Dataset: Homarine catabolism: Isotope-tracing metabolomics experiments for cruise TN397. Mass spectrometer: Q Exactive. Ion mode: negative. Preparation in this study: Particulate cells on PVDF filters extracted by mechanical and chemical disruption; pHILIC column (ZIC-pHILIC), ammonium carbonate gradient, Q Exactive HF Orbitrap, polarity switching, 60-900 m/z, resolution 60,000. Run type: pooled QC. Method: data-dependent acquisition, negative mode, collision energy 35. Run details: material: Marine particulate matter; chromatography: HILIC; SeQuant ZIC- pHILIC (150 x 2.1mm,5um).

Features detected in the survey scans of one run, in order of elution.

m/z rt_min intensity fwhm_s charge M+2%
116.9274 0.07 1.0e7 1 - -
80.9640 0.07 6.9e6 4 - -
99.9246 0.07 6.5e5 1 - -
72.9919 0.07 1.5e7 2 - -
94.9794 0.07 1.4e7 2 - -
90.9702 0.07 1.2e7 2 - -
74.9926 0.07 1.1e7 1 - -
132.9833 0.07 5.7e6 1 - -
68.0130 0.07 4.9e6 2 - -
148.9610 0.07 4.2e6 1 1 12
100.0029 0.07 3.5e6 2 - -
112.9981 0.07 3.3e6 2 - -
86.0236 0.07 3.1e6 3 1 -
98.0236 0.07 2.9e6 2 1 -
87.0076 0.07 2.4e6 2 - -
115.0026 0.07 2.1e6 2 - -
75.0075 0.07 2.0e6 2 - -
88.0028 0.07 1.8e6 2 - -
134.9809 0.07 1.7e6 1 - -
103.0025 0.07 1.6e6 2 - -
76.9901 0.07 1.6e6 2 - -
65.9973 0.07 1.5e6 2 - -
85.0032 0.07 1.5e6 2 - -
75.9934 0.07 1.5e6 1 - -
96.0079 0.07 1.4e6 2 - -
99.0188 0.07 1.3e6 2 - -
125.0346 0.07 1.2e6 2 - -
66.0085 0.07 1.1e6 1 - -
71.0126 0.07 1.1e6 2 - -
94.0035 0.07 1.1e6 2 - -
114.0186 0.07 1.1e6 2 - -
76.9688 0.07 1.0e6 1 - -
113.0345 0.07 9.4e5 2 - -
135.9441 0.07 7.8e5 2 - -
124.0143 0.07 7.6e5 2 - -
137.0347 0.07 7.6e5 2 - -
92.9588 0.07 6.9e5 1 - -
95.9790 0.07 6.8e5 2 - -
84.0079 0.07 6.3e5 2 - -
88.0392 0.08 7.6e6 2 - -
83.0239 0.08 7.3e6 3 - -
109.0396 0.08 4.4e6 3 - -
122.0349 0.08 1.8e6 2 - -
136.0506 0.08 1.4e6 3 1 -
74.0235 0.08 1.1e6 3 - -
162.8926 0.08 1.1e6 2 - -
148.0507 0.08 1.1e6 3 1 -
134.0350 0.08 1.1e6 3 - -
88.9869 0.08 1.0e6 3 - -
100.0392 0.08 1.0e6 2 - -
111.0189 0.08 1.0e6 2 - -
69.0082 0.08 1.0e6 3 - -
97.0396 0.08 1.0e6 3 - -
160.8919 0.08 7.4e5 2 - -
65.0133 0.09 3.9e6 3 1 -
91.0290 0.09 2.4e6 3 - -
92.0242 0.09 2.1e6 3 - -
82.0286 0.09 1.5e6 3 1 -
93.0083 0.09 1.4e6 3 - -
61.0173 0.09 1.1e6 3 - -
132.0557 0.09 1.0e6 3 - -
90.0086 0.09 9.5e5 3 - -
85.0283 0.09 9.4e5 3 - -
110.0348 0.09 7.9e5 3 - -
82.0399 0.09 7.5e5 4 - -
105.0447 0.09 7.0e5 3 - -
136.9391 0.10 1.6e6 3 - -
61.0166 0.12 1.0e6 4 - -
85.9984 0.12 9.1e5 4 - -
194.9270 0.12 4.7e6 6 - -
118.9410 0.12 2.1e6 40 - -
98.9656 0.12 9.5e5 11 - -
96.9684 0.13 2.5e6 12 - -
96.9086 0.13 6.9e5 2 - -
216.9091 0.15 1.2e6 20 - -
62.9961 0.16 4.1e6 370 - -
96.9589 0.16 9.9e7 81 1 5
97.9583 0.16 7.8e5 4 - -
84.9500 0.16 8.2e6 12 - -
109.0396 0.16 1.9e6 5 - -
82.0399 0.16 1.7e6 3 1 -
145.0511 0.16 8.2e5 3 - -
120.0556 0.16 7.4e5 7 1 -
61.9871 0.17 4.9e7 14 1 1
82.9530 0.18 2.2e7 12 - -
61.0166 0.18 1.0e6 3 - -
94.9643 0.18 2.3e6 5 - -
94.9643 0.22 2.0e6 7 - -
80.9640 0.26 1.1e6 5 - -
61.0166 0.32 8.2e5 5 - -
97.9583 0.32 6.8e5 32 - -
91.0290 0.36 1.6e6 10 - -
106.0399 0.43 1.4e7 4 1 -
132.0557 0.43 9.8e5 4 1 5
120.0556 0.43 7.7e5 3 - -
61.0166 0.45 7.1e5 2 - -
91.0290 0.48 2.3e6 39 - -
82.0399 0.48 2.0e6 4 1 -
68.0130 0.48 1.3e6 2 - -
145.0511 0.48 1.0e6 3 - -
120.0557 0.48 9.5e5 13 - -
66.0085 0.48 8.3e5 2 - -
136.0507 0.48 7.2e5 3 - -
61.0167 0.51 8.3e5 2 - -
66.0085 0.60 7.5e5 1 - -
61.0164 0.63 6.8e5 1 - -
61.0172 0.64 9.9e5 1 - -
61.0167 0.68 1.2e6 1 - -
82.9530 0.68 1.1e6 3 - -
107.0352 0.71 2.4e6 4 - -
109.0396 0.71 2.2e6 22 - -
81.0446 0.71 1.4e6 2 - -
68.0129 0.71 1.1e6 3 - -
121.0509 0.71 9.4e5 2 - -
66.0085 0.71 8.0e5 1 - -
131.0354 0.71 7.5e5 2 - -
124.0506 0.71 6.3e5 3 - -
82.9530 0.71 9.7e5 7 - -
61.0166 0.75 8.1e5 3 - -
248.9733 0.81 2.2e7 79 - -
97.9583 0.83 6.3e5 17 - -
82.9530 0.84 8.3e5 3 - -
61.0166 0.85 8.7e5 1 - -
107.0433 0.89 7.1e5 15 - -
82.9530 0.92 7.5e5 1 - -
61.0167 0.92 6.7e5 2 - -
81.0446 0.99 1.0e6 11 1 -
61.0167 1.00 9.0e5 2 - -
82.9530 1.05 6.5e5 1 - -
82.9529 1.07 6.7e5 1 - -
82.9530 1.09 6.3e5 6 - -
61.0172 1.11 6.2e5 3 - -
82.0399 1.15 1.4e6 11 - -
61.0164 1.22 7.0e5 1 - -
298.9432 1.22 8.3e5 5 1 6
81.0446 1.25 6.4e5 10 1 -
61.0166 1.31 6.8e5 1 - -
199.1699 1.32 2.3e6 7 - -
82.0399 1.33 1.2e6 6 - -
223.0197 1.36 1.2e6 5 - -
171.1383 1.39 6.0e6 6 1 -
61.9871 1.39 4.8e6 5 - -
209.0945 1.39 9.5e5 5 - -
81.0446 1.41 7.7e5 13 - -
157.1225 1.42 3.8e7 5 1 -
61.9871 1.42 4.6e6 5 - -
92.0243 1.45 1.1e6 9 - -
107.0433 1.45 7.3e5 7 - -
145.0511 1.45 7.1e5 3 - -
82.0399 1.45 1.3e6 2 - -
118.9410 1.46 7.4e5 22 - -
143.1068 1.47 1.5e7 5 1 -
61.0173 1.47 7.8e5 2 - -
61.0165 1.49 8.3e5 3 - -
212.0747 1.55 3.2e7 15 1 4
61.9871 1.57 4.4e6 2 - -
129.0911 1.58 3.6e6 5 1 -
61.0166 1.59 9.7e5 4 1 -
61.9871 1.60 4.4e6 4 - -
61.0173 1.60 8.3e5 1 - -
61.0174 1.64 7.9e5 2 - -
81.0446 1.64 7.1e5 8 - -
207.0118 1.65 8.7e5 5 1 5
107.0352 1.65 2.8e6 3 - -
82.0399 1.65 1.6e6 20 - -
65.0133 1.65 1.5e6 79 1 -
81.0446 1.65 1.2e6 3 - -
120.0556 1.65 1.0e6 6 - -
107.0433 1.65 9.5e5 6 1 -
68.0129 1.65 9.2e5 5 - -
121.0509 1.65 7.9e5 3 - -
131.0353 1.65 6.9e5 3 - -
61.9871 1.70 3.9e6 5 - -
81.0446 1.74 7.3e5 2 - -
61.9871 1.75 4.1e6 13 - -
61.0166 1.76 8.8e5 2 - -
149.0599 1.76 7.2e5 4 - -
115.0754 1.77 6.8e6 5 1 -
81.0446 1.78 7.5e5 5 - -
159.0839 1.81 1.3e6 8 1 -
61.0173 1.83 6.7e5 2 - -
81.0446 1.87 8.3e5 4 1 -
61.0165 1.91 1.0e6 1 - -
61.0171 1.92 1.2e6 1 1 -
135.0442 1.93 9.1e5 5 1 -
61.0167 1.95 9.3e5 2 - -
61.9871 1.97 4.1e6 5 - -
81.0446 1.99 1.1e6 11 1 -
120.0556 2.02 8.0e5 2 - -
82.0399 2.02 1.3e6 20 - -
61.0166 2.02 7.0e5 1 - -
61.9871 2.09 3.8e6 4 - -
61.0166 2.09 1.1e6 2 - -
101.0596 2.11 1.3e6 6 - -
61.9871 2.13 3.7e6 3 - -
61.0172 2.15 6.9e5 2 - -
109.0095 2.16 1.0e6 3 - -
91.0209 2.16 6.3e5 2 - -
92.0243 2.21 1.5e6 10 - -
82.0399 2.21 1.4e6 6 - -
105.0447 2.21 6.7e5 13 - -
81.0446 2.22 7.5e5 13 - -
91.0209 2.23 1.0e7 4 - -
93.0002 2.23 7.1e5 4 - -
107.0433 2.23 7.3e5 7 - -
61.0166 2.23 6.5e5 1 - -
121.0284 2.23 3.8e7 3 1 -
61.9871 2.23 4.1e6 3 - -
74.9896 2.23 6.8e5 4 - -
209.0452 2.24 9.3e5 4 1 -
61.0165 2.27 7.5e5 2 - -
178.0265 2.28 1.0e6 2 2 -
87.0440 2.29 1.8e6 3 1 -
61.9871 2.30 3.5e6 3 - -
85.0283 2.30 1.1e6 4 1 -
61.9871 2.32 3.3e6 1 - -
194.9270 2.32 1.6e6 11 - -
61.9871 2.36 3.2e6 3 - -
61.9871 2.42 3.1e6 2 - -
61.9871 2.48 3.2e6 4 - -
61.9871 2.55 3.0e6 4 - -
61.9871 2.60 3.0e6 7 - -
61.9871 2.70 2.9e6 3 - -
61.9871 2.76 3.2e6 4 - -
61.0166 2.82 6.4e5 4 - -
107.0433 2.88 6.3e5 11 - -
120.0556 2.88 6.5e5 21 - -
61.9871 3.01 3.1e6 12 - -
61.9871 3.04 3.4e6 3 - -
61.9871 3.08 2.9e6 4 - -
120.0556 3.26 6.6e5 18 - -
82.9529 3.26 6.6e5 2 - -
61.9871 3.28 3.0e6 10 - -
82.9530 3.32 7.9e5 4 - -
61.9871 3.34 3.5e6 4 - -
82.9529 3.34 7.5e5 6 - -
82.0399 3.41 1.3e6 28 - -
61.9871 3.42 2.9e6 7 - -
61.9871 3.49 2.8e6 3 - -
61.9871 3.55 2.7e6 4 - -
92.0243 3.58 1.0e6 40 - -
61.9871 3.60 2.8e6 3 - -
61.0166 3.65 6.8e5 1 1 -
61.0167 3.66 1.2e6 2 1 3
145.0511 3.72 8.0e5 4 1 4
107.0352 3.72 2.7e6 3 1 -
82.0399 3.72 1.6e6 5 1 -
121.0509 3.72 7.8e5 2 1 -
81.0446 3.72 7.0e5 2 - -
61.9871 3.74 3.3e6 7 - -
106.0399 3.75 1.6e7 4 1 -
91.0290 3.75 2.1e6 5 1 3
92.0243 3.75 1.3e6 4 1 -
132.0557 3.75 1.2e6 4 1 6
120.0557 3.75 9.2e5 4 - -
105.0447 3.75 7.3e5 4 - -
121.0509 3.75 7.3e5 1 - -
133.0510 3.75 6.4e5 3 - -
126.9040 4.01 2.0e6 11 - -
61.0165 4.02 7.4e5 3 - -
61.0166 4.10 9.6e5 3 1 -
61.9871 4.15 5.2e7 14 1 -
61.0166 4.17 8.2e5 1 - -
81.0446 4.17 6.5e5 4 - -
120.0556 4.18 7.3e5 7 - -
107.0433 4.18 7.1e5 5 - -
61.0171 4.21 6.4e5 2 - -
61.0167 4.30 6.4e5 2 - -
120.0556 4.32 7.0e5 8 - -
81.0446 4.32 6.6e5 5 - -
71.0126 4.33 2.4e6 46 - -
81.0446 4.35 6.4e5 3 - -
82.0399 4.39 1.5e6 3 1 -
81.0446 4.39 6.4e5 1 - -
61.0165 4.52 8.7e5 2 1 -
91.0290 4.58 1.2e6 2 - -
91.0290 4.62 1.4e6 2 - -
61.9871 4.62 3.5e6 1 - -
89.0232 4.64 4.4e6 68 - -
91.0290 4.66 1.4e6 3 - -
61.9871 4.68 3.4e6 5 - -
91.0290 4.70 1.7e6 2 - -
82.0399 4.70 1.3e6 16 - -
107.0433 4.70 7.4e5 20 - -
81.0446 4.70 6.9e5 3 - -
120.0556 4.70 6.9e5 20 - -
91.0290 4.72 1.4e6 2 - -
61.0167 4.73 7.1e5 3 1 -
61.9871 4.73 3.1e6 1 - -
61.9871 4.75 3.2e6 5 - -
82.0399 4.83 1.4e6 12 - -
91.0290 4.85 1.7e6 32 - -
61.9871 4.87 3.1e6 5 - -
61.0166 5.00 8.9e5 2 - -
61.9871 5.05 3.1e6 4 - -
81.0446 5.05 6.6e5 1 1 -
61.9871 5.11 3.0e6 6 - -
61.9871 5.20 3.1e6 2 - -
134.0462 5.20 1.4e6 26 - -
61.0165 5.23 6.3e5 1 - -
61.9871 5.24 3.1e6 2 - -
107.0352 5.33 4.7e6 1 1 -
83.0239 5.33 4.4e6 1 1 -
61.9871 5.33 3.4e6 5 - -
109.0396 5.33 2.8e6 1 1 -
82.0399 5.33 2.1e6 1 1 -
91.0290 5.33 2.1e6 3 1 -
121.0509 5.33 1.5e6 1 1 -
132.0557 5.33 1.5e6 2 1 4
120.0556 5.33 1.3e6 2 1 7
145.0511 5.33 1.2e6 1 1 5
134.0350 5.33 9.0e5 1 - -
118.0400 5.33 8.6e5 1 1 3
131.0353 5.33 8.3e5 2 1 19
133.0509 5.33 7.7e5 1 1 20
81.0446 5.33 7.7e5 3 - -
124.0506 5.33 7.5e5 1 1 -
107.0433 5.33 7.5e5 7 1 19
105.0447 5.33 7.5e5 3 - -
163.0618 5.33 6.8e5 1 1 -
136.0506 5.33 6.8e5 2 1 -
147.0667 5.33 6.6e5 1 - -
148.0507 5.33 6.5e5 1 1 -
123.0553 5.33 6.4e5 2 1 5
61.0167 5.36 6.6e5 1 - -
61.9871 5.37 3.1e6 2 - -
91.0290 5.38 1.3e6 5 - -
212.0747 5.40 4.2e7 9 1 4
61.9871 5.40 3.5e6 2 - -
61.0170 5.41 1.0e6 1 - -
61.0166 5.42 7.5e5 5 - -
91.0290 5.44 1.5e6 1 - -
82.0399 5.44 1.3e6 10 - -
61.9871 5.45 3.4e6 3 - -
91.0290 5.47 1.5e6 3 - -
91.0290 5.50 1.5e6 1 - -
61.0166 5.50 6.5e5 1 - -
61.9871 5.52 3.2e6 6 - -
135.9441 5.52 1.2e6 358 - -
81.0446 5.58 6.6e5 10 1 -
61.9871 5.60 3.2e6 2 - -
61.9871 5.64 3.3e6 2 - -
82.0399 5.67 9.4e5 7 - -
61.9871 5.73 2.9e6 2 - -
61.0166 5.78 7.3e5 3 - -
61.0173 5.79 6.4e5 3 - -
82.0399 5.83 1.2e6 20 - -
81.0446 5.83 7.9e5 5 - -
61.9871 5.85 2.9e6 3 - -
61.9871 5.94 3.2e6 15 - -
61.0170 6.03 6.5e5 2 - -
107.0352 6.21 3.0e6 1 1 -
91.0290 6.21 1.7e6 49 - -
82.0399 6.21 1.3e6 13 - -
121.0509 6.21 1.1e6 1 1 -
120.0556 6.21 8.2e5 3 1 6
145.0511 6.21 7.6e5 1 1 7
81.0446 6.21 6.6e5 6 - -
124.0506 6.21 6.4e5 1 1 -
61.9871 6.25 2.6e6 2 - -
61.9871 6.29 2.6e6 2 - -
139.0583 6.31 7.9e5 21 - -
61.9871 6.32 2.9e6 3 - -
61.9871 6.36 3.1e6 1 - -
61.9871 6.39 2.7e6 4 - -
126.9862 6.44 7.8e5 5 - -
124.9903 6.45 1.8e7 6 1 1
61.9871 6.45 2.6e6 6 - -
61.0166 6.46 7.1e5 2 - -
132.0557 6.48 6.3e5 7 - -
61.9871 6.55 2.2e6 1 - -
61.9871 6.57 2.7e6 4 - -
128.0343 6.61 4.7e6 18 - -
61.0167 6.62 6.6e5 3 1 -
61.9871 6.62 2.4e6 3 - -
61.9871 6.68 2.4e6 1 - -
61.9871 6.71 2.3e6 2 - -
107.0352 6.73 2.1e6 1 - -
121.0509 6.73 6.7e5 1 - -
61.9871 6.74 2.3e6 2 - -
61.9871 6.78 2.5e6 3 - -
82.0399 6.81 8.1e5 6 - -
61.9871 6.83 2.2e6 2 - -
61.0166 6.88 7.7e5 3 1 -
61.9871 6.91 2.4e6 6 - -
61.9871 6.98 2.1e6 1 - -
61.9871 7.00 2.3e6 1 - -
61.0166 7.00 6.3e5 2 1 -
61.9871 7.02 2.7e6 3 - -
91.0290 7.05 2.5e6 1 1 -
109.0396 7.05 2.4e6 4 1 -
132.0557 7.05 1.3e6 3 1 2
120.0556 7.05 1.1e6 1 1 -
118.0400 7.05 9.7e5 1 1 -
136.0506 7.05 9.1e5 1 - -
105.0447 7.05 7.8e5 1 - -
92.0242 7.05 6.5e5 6 - -
82.0399 7.06 1.1e6 2 - -
121.0509 7.06 1.1e6 3 - -
61.9871 7.07 2.3e6 1 - -
